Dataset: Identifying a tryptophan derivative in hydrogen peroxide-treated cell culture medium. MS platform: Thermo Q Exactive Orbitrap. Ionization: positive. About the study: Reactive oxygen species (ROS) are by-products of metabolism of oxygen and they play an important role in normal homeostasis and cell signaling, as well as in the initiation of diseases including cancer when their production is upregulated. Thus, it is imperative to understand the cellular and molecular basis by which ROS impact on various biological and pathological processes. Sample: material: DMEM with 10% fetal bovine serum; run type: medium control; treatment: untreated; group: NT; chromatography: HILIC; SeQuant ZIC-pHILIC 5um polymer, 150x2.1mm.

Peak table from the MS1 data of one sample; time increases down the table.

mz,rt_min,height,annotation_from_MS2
212.094,10.96,1.4e7,
94.062,10.96,6.5e6,
90.092,10.96,9.7e5,
178.058,10.96,8.7e5,
187.069,10.96,6.5e5,
91.037,10.96,5.6e5,
90.040,10.96,4.7e5,
104.071,10.96,4.6e5,
165.049,10.96,4.3e5,
156.076,10.98,5.6e7,histidine; C6H9N3O2 [M+H]+
110.071,10.98,7.6e6,C5H8N3+
118.079,10.98,4.7e6,
164.091,10.98,4.8e5,
157.074,10.98,4.0e5,
165.088,11.00,3.9e7,
164.084,11.00,1.6e6,
156.111,11.02,6.2e5,
144.982,11.07,2.7e6,
331.069,11.07,1.9e6,
330.072,11.07,1.4e6,
148.106,11.07,1.2e6,
309.087,11.12,3.5e7,
310.084,11.12,4.2e6,
146.092,11.12,2.9e6,
131.074,11.12,1.4e6,
313.106,11.12,4.5e5,
616.170,11.12,4.3e5,
158.154,11.12,4.2e5,
308.090,11.14,2.7e7,
110.027,11.14,1.7e6,
179.048,11.14,5.0e5,
148.105,11.16,4.4e6,
131.075,11.16,1.8e6,
147.975,11.16,1.1e6,
148.171,11.16,7.4e5,
130.965,11.16,5.2e5,
130.077,11.16,4.4e5,
85.028,11.16,4.3e5,
85.056,11.16,4.2e5,
152.093,11.20,1.9e7,
147.076,11.20,1.2e7,Glutamine; C5H10N2O3 [M+H]+
135.066,11.20,8.9e6,
88.058,11.20,1.7e6,
130.023,11.20,5.8e5,
151.090,11.20,4.9e5,
148.073,11.22,4.2e8,
131.047,11.22,2.0e8,
130.050,11.22,4.7e7,C5H8NO3+
85.042,11.22,3.8e7,
172.073,11.22,1.0e7,
102.068,11.22,4.3e6,
149.070,11.22,2.3e6,
295.139,11.22,1.0e6,
170.055,11.25,1.8e6,
167.048,11.25,4.7e5,
126.022,11.28,2.1e7,C2H8NO3S+
148.107,11.28,2.9e6,
131.020,11.28,2.0e6,
130.022,11.31,4.1e5,
84.045,11.35,4.5e6,
153.077,11.35,1.4e6,
98.984,11.35,7.6e5,
288.074,11.35,3.8e5,
149.057,11.38,7.8e7,
148.060,11.38,6.1e7,
154.074,11.38,3.1e6,
103.052,11.38,2.3e6,
102.055,11.38,1.6e6,
136.063,11.38,4.5e5,
90.055,11.41,4.1e6,
149.090,11.41,9.2e5,
184.163,11.41,9.1e5,
148.093,11.41,6.8e5,
263.053,11.41,4.9e5,
183.981,11.41,4.6e5,
185.121,11.43,7.3e5,
367.265,11.43,6.6e5,
184.045,11.43,5.2e5,
166.026,11.43,5.1e5,
184.118,11.46,1.2e7,
185.070,11.46,3.1e6,
184.210,11.46,1.8e6,
183.892,11.46,5.9e5,
149.023,11.46,4.4e5,
184.073,11.49,1.3e9,
367.138,11.49,1.0e8,
125.000,11.49,4.7e6,
98.985,11.49,1.6e6,
104.107,11.49,9.3e5,
185.029,11.49,7.9e5,
120.102,11.49,4.5e5,
184.028,11.52,1.1e7,
550.204,11.52,4.4e6,
86.097,11.52,3.6e6,
367.013,11.52,6.3e5,
367.268,11.52,6.1e5,
184.255,11.52,4.7e5,
184.118,11.55,1.2e7,
389.120,11.55,1.6e6,
86.061,11.55,8.3e5,
263.049,11.55,5.4e5,
98.985,11.58,1.4e6,
87.045,11.58,1.2e6,
105.068,11.58,5.0e5,
183.891,11.58,4.8e5,
572.186,11.58,4.3e5,
104.071,11.59,6.0e6,
118.086,11.59,6.7e5,
206.055,11.62,4.0e6,
184.121,11.62,7.2e5,
427.105,11.64,3.8e6,
262.050,11.69,1.1e7,
139.055,11.69,1.4e6,
395.160,11.69,1.1e6,
135.042,11.71,3.5e6,
134.045,11.71,2.8e6,C4H7NO4 [M+H]+
173.021,11.75,1.3e6,
118.084,11.75,5.8e5,
76.040,11.78,1.4e7,
216.063,11.78,4.5e6,
77.037,11.78,2.4e6,
98.985,11.78,1.1e6,
399.128,11.78,8.9e5,
301.126,11.80,3.0e6,
302.123,11.80,4.3e5,
238.044,11.80,3.9e5,
118.061,11.82,8.5e7,C3H8N3O2+
119.058,11.82,1.3e7,
119.064,11.82,2.8e6,
329.148,11.82,7.4e5,
118.084,11.85,1.1e6,
106.050,11.90,2.0e7,C3H7NO3 [M+H]+
107.047,11.90,7.2e6,
88.040,11.90,1.1e6,
110.057,11.92,2.3e6,
83.061,11.92,1.2e6,
184.029,11.92,1.1e6,
246.109,11.96,6.2e5,
212.043,11.99,7.7e6,
609.084,11.99,4.0e5,
184.027,12.01,9.4e5,
184.119,12.12,4.6e5,
165.088,12.14,4.8e6,
399.143,12.14,7.9e5,
156.076,12.16,6.5e6,histidine; C6H9N3O2 [M+H]+
400.140,12.16,9.8e5,
110.072,12.16,8.5e5,
401.137,12.16,7.0e5,
118.079,12.19,4.7e5,
192.032,12.25,6.7e6,
196.039,12.25,3.0e6,
146.027,12.25,1.1e6,
234.076,12.59,1.2e6,
335.073,12.68,3.9e6,C9H20O11P+
106.087,12.68,1.2e6,
357.054,12.68,8.2e5,
311.109,12.91,6.7e5,
310.112,12.91,5.3e5,
176.961,13.00,5.0e5,
198.097,13.15,8.6e5,
585.084,13.15,4.7e5,
584.088,13.15,3.8e5,
203.052,13.17,2.6e6,
244.078,13.17,4.1e5,
309.087,13.19,2.6e6,
308.090,13.19,1.9e6,
144.982,13.37,2.8e6,
337.171,13.44,6.7e5,
347.179,13.44,3.8e5,
178.047,13.49,6.6e5,
177.050,13.49,4.6e5,
135.042,13.49,4.3e5,
74.097,13.74,3.9e6,
242.641,13.99,5.5e5,
146.980,14.02,1.3e6,
212.094,14.12,1.5e7,
171.112,14.12,7.8e5,
214.090,14.12,6.2e5,
307.581,14.14,7.5e6,
308.080,14.14,7.3e6,
614.155,14.14,4.5e6,
615.153,14.14,4.2e6,
613.158,14.14,1.5e6,
312.099,14.14,1.3e6,
623.192,14.14,6.8e5,
311.095,14.14,6.7e5,
307.082,14.17,2.5e6,
213.098,14.30,1.0e6,
133.028,14.64,6.3e5,
104.107,14.69,1.9e7,
105.111,14.69,1.1e6,
114.092,15.05,4.1e5,
165.088,15.05,4.0e5,
156.076,15.07,6.3e5,
104.071,15.32,6.9e5,
90.092,15.88,3.9e5,
203.150,16.11,4.0e5,
234.076,16.48,6.9e5,
133.097,17.45,4.1e6,
116.071,17.45,3.2e6,C5H10NO2+
